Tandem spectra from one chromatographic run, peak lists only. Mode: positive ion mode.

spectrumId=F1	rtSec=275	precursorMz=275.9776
234.951 / 100
252.964 / 28
257.963 / 25
236.951 / 15
198.962 / 12
229.993 / 10
248.948 / 10
179.134 / 9
234.039 / 9
196.110 / 9
238.964 / 9
188.970 / 8
263.049 / 8
169.935 / 7
233.927 / 7
136.013 / 6
198.927 / 6
232.932 / 6
253.932 / 6
230.955 / 6
216.934 / 6
194.117 / 5
258.966 / 5
203.075 / 3

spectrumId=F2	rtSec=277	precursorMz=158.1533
158.156 / 100
125.003 / 19
106.993 / 14
102.090 / 12
133.986 / 12
142.985 / 8
133.831 / 6
127.007 / 6
152.993 / 6
116.971 / 6
97.968 / 6
146.963 / 6
118.848 / 3
133.931 / 3

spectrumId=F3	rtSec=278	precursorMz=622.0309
622.025 / 100
413.939 / 18
246.922 / 14
413.977 / 14
539.985 / 14
404.810 / 13
479.975 / 13
557.248 / 13
290.931 / 12
266.931 / 12
565.490 / 12
524.747 / 11
436.881 / 10
399.862 / 10
399.908 / 10
586.460 / 10
127.039 / 9
317.095 / 9
398.067 / 9
476.122 / 9
493.887 / 9
562.760 / 9
248.914 / 9
395.958 / 9
451.542 / 9
516.756 / 9
505.872 / 9
539.808 / 9

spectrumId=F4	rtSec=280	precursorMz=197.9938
174.970 / 100
176.011 / 43
194.988 / 32
158.002 / 29
195.965 / 22
192.981 / 19
156.972 / 16
175.016 / 16
125.000 / 15
146.855 / 14
167.037 / 13
127.107 / 11
157.982 / 11
194.052 / 11
176.041 / 9
190.958 / 9
179.991 / 8
105.034 / 8
153.958 / 8
176.970 / 7
88.951 / 7
128.949 / 5

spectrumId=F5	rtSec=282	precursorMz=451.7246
451.728 / 100
366.176 / 10
438.214 / 10
287.840 / 9
427.100 / 8
189.025 / 7
310.192 / 7
387.024 / 7
249.069 / 7
285.327 / 6
407.187 / 6
296.865 / 6
318.163 / 6
345.670 / 6
280.100 / 6
199.036 / 6
301.146 / 6
394.851 / 6
426.760 / 6
146.989 / 5
315.161 / 5
353.936 / 5
357.904 / 5
381.194 / 5
392.141 / 5
294.928 / 5
433.848 / 5
229.101 / 5

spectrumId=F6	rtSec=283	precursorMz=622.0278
622.024 / 100
409.694 / 10
410.197 / 9
331.954 / 8
532.032 / 7
393.656 / 7
533.281 / 7
606.162 / 6
398.868 / 6
298.067 / 6
564.294 / 6
229.083 / 5
444.783 / 5
162.064 / 5
538.462 / 5
604.529 / 5
121.035 / 5
212.913 / 5
313.887 / 5
317.741 / 5
329.956 / 5
484.993 / 5
538.792 / 5
601.297 / 5
287.123 / 5
315.836 / 5
414.191 / 5
562.037 / 5

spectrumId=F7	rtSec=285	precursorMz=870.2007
409.699 / 100
410.197 / 23
802.428 / 11
410.705 / 9
803.426 / 5
820.386 / 4
775.196 / 4
817.262 / 4
581.651 / 4
825.951 / 4
834.402 / 4
360.187 / 3
803.716 / 3
387.191 / 3
312.090 / 3
371.190 / 3
374.676 / 3
548.350 / 3
678.260 / 3
447.205 / 3
480.569 / 3
776.801 / 3
266.155 / 3
331.673 / 3
332.162 / 3
701.839 / 3
746.503 / 3
790.778 / 3

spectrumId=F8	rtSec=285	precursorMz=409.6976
409.698 / 100
130.064 / 6
331.668 / 2
395.699 / 2
360.685 / 1
345.670 / 1
374.190 / 1
299.076 / 1
347.409 / 1
265.094 / 1
387.189 / 1
360.183 / 1
228.065 / 1
327.106 / 1
205.085 / 1
380.437 / 1
396.244 / 1
239.110 / 1
317.879 / 1
360.150 / 1
309.160 / 1
297.147 / 1
330.658 / 1
336.004 / 1
365.147 / 1
373.681 / 1
385.829 / 1
259.037 / 1

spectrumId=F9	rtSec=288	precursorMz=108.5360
98.513 / 100
98.489 / 17
96.010 / 10
97.508 / 10
97.527 / 7

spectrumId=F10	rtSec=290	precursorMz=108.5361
98.512 / 100
87.003 / 30
96.010 / 12
104.526 / 9
106.536 / 8
97.517 / 7
95.011 / 6

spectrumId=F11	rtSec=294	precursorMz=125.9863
84.960 / 100
102.973 / 56
88.019 / 12
85.962 / 8
100.943 / 8

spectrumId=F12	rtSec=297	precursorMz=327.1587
239.067 / 100
203.034 / 84
288.907 / 41
297.103 / 41
271.100 / 39
239.041 / 37
237.114 / 34
284.992 / 34
303.005 / 34
242.052 / 32
241.056 / 29
242.097 / 28
193.093 / 27
243.103 / 27
257.110 / 26
315.078 / 26
211.071 / 25
215.059 / 25
228.076 / 25
272.109 / 25
215.021 / 24
229.049 / 24
269.079 / 24
321.855 / 24
193.055 / 23
275.196 / 22
285.086 / 22
307.005 / 22

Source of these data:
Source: Citrus sinensis
Instrument: maXis 4G
Preparation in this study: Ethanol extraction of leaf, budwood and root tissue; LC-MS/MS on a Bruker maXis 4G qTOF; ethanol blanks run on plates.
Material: Budwood
Setting: orchard grove
Disease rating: 1
Genotype: rootstock Swingle
Health: Survivor
Strain: Hamlin scion
Extract: ethanol
Title: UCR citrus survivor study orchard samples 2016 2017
